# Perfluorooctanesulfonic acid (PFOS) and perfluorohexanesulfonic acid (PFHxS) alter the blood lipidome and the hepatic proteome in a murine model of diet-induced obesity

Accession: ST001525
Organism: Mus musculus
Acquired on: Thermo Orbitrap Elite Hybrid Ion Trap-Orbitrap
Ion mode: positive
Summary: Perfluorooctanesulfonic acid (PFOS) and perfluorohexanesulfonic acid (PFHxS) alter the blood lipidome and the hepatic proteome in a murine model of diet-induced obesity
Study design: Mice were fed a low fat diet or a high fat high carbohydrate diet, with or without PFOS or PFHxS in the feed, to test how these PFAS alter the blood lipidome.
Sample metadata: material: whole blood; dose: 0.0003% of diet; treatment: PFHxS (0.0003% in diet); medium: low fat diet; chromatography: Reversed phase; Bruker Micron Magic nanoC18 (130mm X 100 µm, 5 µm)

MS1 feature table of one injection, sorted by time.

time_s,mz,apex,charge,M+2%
2551,355.542,2.1e3,-,-
2551,655.315,1.1e3,-,-
2552,563.125,5.5e3,1,-
2552,354.656,2.6e3,1,-
2552,354.679,1.8e3,-,-
2552,355.558,1.6e3,-,-
2552,355.322,1.3e3,-,-
2552,354.556,1.0e3,-,-
2552,356.504,7.3e2,-,-
2557,354.690,1.7e3,-,-
2557,355.619,8.5e2,-,-
2557,544.106,7.8e2,-,-
2559,355.396,1.8e3,-,-
2559,355.504,1.4e3,-,-
2562,354.620,1.6e3,-,-
2562,355.516,1.4e3,-,-
2568,355.445,1.1e3,-,-
2573,760.199,1.6e4,1,44
2573,850.249,1.4e4,1,-
2573,800.181,8.1e3,1,-
2573,595.582,5.1e3,1,-
2573,925.268,3.7e3,-,-
2573,470.117,2.7e3,-,-
2573,549.057,2.5e3,-,-
2573,531.101,2.1e3,-,-
2573,729.140,1.9e3,-,-
2573,1098.234,1.9e3,-,-
2573,786.164,1.8e3,-,-
2573,353.267,1.8e3,-,-
2573,745.190,1.6e3,-,-
2573,354.705,1.6e3,-,-
2573,589.141,1.5e3,-,-
2573,635.651,1.5e3,-,-
2573,476.039,1.3e3,-,-
2573,553.016,1.3e3,-,-
2573,1063.498,1.3e3,-,-
2573,854.246,1.2e3,-,-
2573,551.502,1.1e3,-,-
2585,765.155,2.1e4,1,44
2585,788.615,1.5e4,1,-
2585,413.324,7.8e3,-,-
2585,758.567,7.1e3,1,-
2585,605.549,7.0e3,-,-
2585,469.117,6.9e3,-,-
2585,782.568,6.7e3,1,-
2585,734.567,6.3e3,-,-
2585,718.573,4.9e3,-,-
2585,366.373,4.8e3,-,-
2585,744.588,4.1e3,1,-
2585,634.648,3.5e3,-,-
2585,746.567,3.2e3,1,-
2585,679.154,3.2e3,1,-
2585,355.532,2.7e3,-,-
2585,545.115,2.6e3,-,-
2585,469.328,2.1e3,-,-
2585,732.554,2.0e3,-,-
2585,785.145,2.0e3,-,-
2585,691.712,2.0e3,-,-
2585,355.437,2.0e3,-,-
2585,399.326,1.9e3,-,-
2585,399.399,1.9e3,-,-
2585,467.373,1.8e3,-,-
2585,753.612,1.8e3,-,-
2585,839.174,1.7e3,-,-
2585,365.284,1.7e3,-,-
2585,355.560,1.7e3,-,-
2585,435.344,1.7e3,-,-
2585,439.125,1.6e3,-,-
2585,383.243,1.6e3,-,-
2585,444.104,1.6e3,-,-
2585,392.293,1.4e3,-,-
2585,1062.496,1.4e3,-,-
2585,428.739,1.4e3,-,-
2585,410.382,1.4e3,-,-
2585,603.534,1.3e3,-,-
2585,772.078,1.2e3,-,-
2589,669.154,1.1e4,-,-
2589,1081.259,8.5e3,1,-
2589,931.222,8.3e3,-,-
2589,1075.305,7.6e3,-,-
2589,619.096,7.5e3,1,30
2589,603.155,6.4e3,-,-
2589,783.185,5.5e3,-,-
2589,852.247,5.2e3,-,-
2589,1056.295,4.4e3,-,-
2589,820.208,4.4e3,-,-
2589,706.188,3.9e3,-,-
2589,671.152,3.5e3,-,-
2589,705.189,3.1e3,-,-
2589,1059.251,3.0e3,-,-
2589,876.179,3.0e3,-,-
2589,433.065,3.0e3,-,-
2589,502.141,2.9e3,-,-
2589,640.071,2.8e3,-,-
2589,983.256,2.8e3,-,-
2589,915.191,2.8e3,-,-
2589,513.143,2.7e3,-,-
2589,801.160,2.5e3,-,-
2589,766.422,2.5e3,-,-
2589,419.038,2.4e3,-,-
